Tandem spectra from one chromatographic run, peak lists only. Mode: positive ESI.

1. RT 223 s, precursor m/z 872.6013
138.055:12  157.132:39  168.068:14  183.150:46  185.123:16  189.125:13  197.130:9  204.087:17  211.144:33  254.157:8  286.178:100  287.184:16  357.195:8  385.241:9  514.301:9  674.341:10  714.393:15  735.382:8  753.361:8  801.919:8  803.064:10  840.468:10

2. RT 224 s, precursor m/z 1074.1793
168.064:5  183.147:12  184.153:9  189.119:10  211.145:26  286.177:100  287.178:21  289.181:5  385.259:5  386.248:5  623.789:5  812.338:9  825.372:5  869.075:4  888.403:4  894.969:4  933.401:5  945.776:7  979.092:5  979.341:5  1055.693:5  1062.862:5

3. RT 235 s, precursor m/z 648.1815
177.053:5  295.204:4  333.062:100  334.068:16  335.060:6  336.079:7  337.103:61  338.109:17  370.978:4  380.972:4  397.029:4  415.481:4  425.056:4  430.086:4  443.925:4  466.973:4  468.968:5  484.108:5  536.071:4  602.036:4  626.928:4  645.007:4

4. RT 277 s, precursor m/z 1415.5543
183.150:43  185.163:30  211.146:59  213.159:81  226.117:42  310.212:100  311.213:25  354.179:36  395.306:26  423.297:28  453.245:29  552.311:50  862.475:21  1143.640:15  1308.738:17  1308.995:15  1361.250:24  1361.516:26  1361.760:30  1413.792:18  1414.053:38  1415.548:14

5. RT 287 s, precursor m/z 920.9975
93.044:80  101.071:99  136.091:60  139.060:54  183.155:65  198.123:79  211.145:54  213.167:54  217.132:74  226.118:100  245.138:63  339.240:56  410.256:68  426.243:54  462.232:57  524.310:59  610.914:54  625.967:59  677.426:57  710.350:56  798.962:62  916.478:60

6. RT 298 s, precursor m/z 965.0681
138.055:21  168.065:19  169.131:22  183.150:41  198.124:21  199.140:21  204.084:41  211.142:33  226.117:100  227.121:22  245.127:19  323.174:22  339.201:28  340.182:17  354.172:22  366.141:24  367.238:17  436.246:17  437.262:19  507.221:17  583.332:19  624.373:20

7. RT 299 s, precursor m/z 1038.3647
115.088:17  136.076:14  138.054:22  183.149:46  198.128:18  211.144:42  226.119:100  226.152:15  228.132:13  245.129:22  268.164:20  323.172:26  324.229:13  327.171:13  354.174:18  410.240:16  436.255:25  453.243:22  480.319:12  598.301:16  629.322:12  698.347:14

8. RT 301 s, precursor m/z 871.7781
110.070:14  115.085:14  120.079:16  129.102:16  169.097:15  169.132:19  183.149:34  198.126:18  211.145:44  217.134:21  226.118:100  243.143:19  245.127:23  268.166:15  323.169:23  325.190:17  339.201:17  354.179:22  436.260:18  453.246:14  511.285:13  624.369:14

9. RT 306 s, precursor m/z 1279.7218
115.086:19  120.079:25  129.100:54  136.076:85  159.090:34  183.147:61  198.122:42  211.142:39  226.119:100  226.161:27  229.116:18  268.165:22  282.179:29  323.173:31  327.169:19  367.236:23  436.252:53  453.241:21  487.282:20  566.327:20  624.379:36  1279.730:33

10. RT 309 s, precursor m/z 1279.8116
86.093:15  110.070:27  129.102:43  136.078:15  159.090:17  183.149:28  198.128:17  201.124:16  211.141:30  226.118:100  268.163:14  323.169:23  354.182:17  410.242:19  436.253:37  572.323:17  581.302:15  598.306:19  624.367:17  893.986:15  1143.653:18  1279.822:26

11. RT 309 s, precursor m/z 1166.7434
183.149:34  197.126:25  211.146:25  226.117:100  226.157:21  227.119:19  305.153:16  323.170:40  327.165:24  339.202:18  436.255:34  440.255:17  448.227:24  511.282:28  598.294:22  624.368:28  640.382:33  753.433:25  946.544:16  1059.620:20  1060.616:17  1143.640:21

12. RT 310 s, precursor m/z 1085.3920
86.096:18  183.150:47  198.123:28  211.142:49  217.136:21  226.118:100  240.095:19  268.130:53  286.140:30  298.175:20  323.169:36  327.166:23  339.205:22  381.210:38  399.224:39  436.256:44  453.244:30  470.247:19  511.284:26  624.371:27  845.416:18  1059.611:19

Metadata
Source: Homo sapiens
MS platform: maXis
Study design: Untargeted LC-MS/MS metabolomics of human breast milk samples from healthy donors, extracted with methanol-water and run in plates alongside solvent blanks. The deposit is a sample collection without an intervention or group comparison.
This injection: clinical group: healthy; method: positive ESI, C18 RP-UPLC, maXis Impact, 5 uL injection; extract: methanol-water (4:1); material: breast milk
Keywords: breast milk, GNPS, SEED CMI
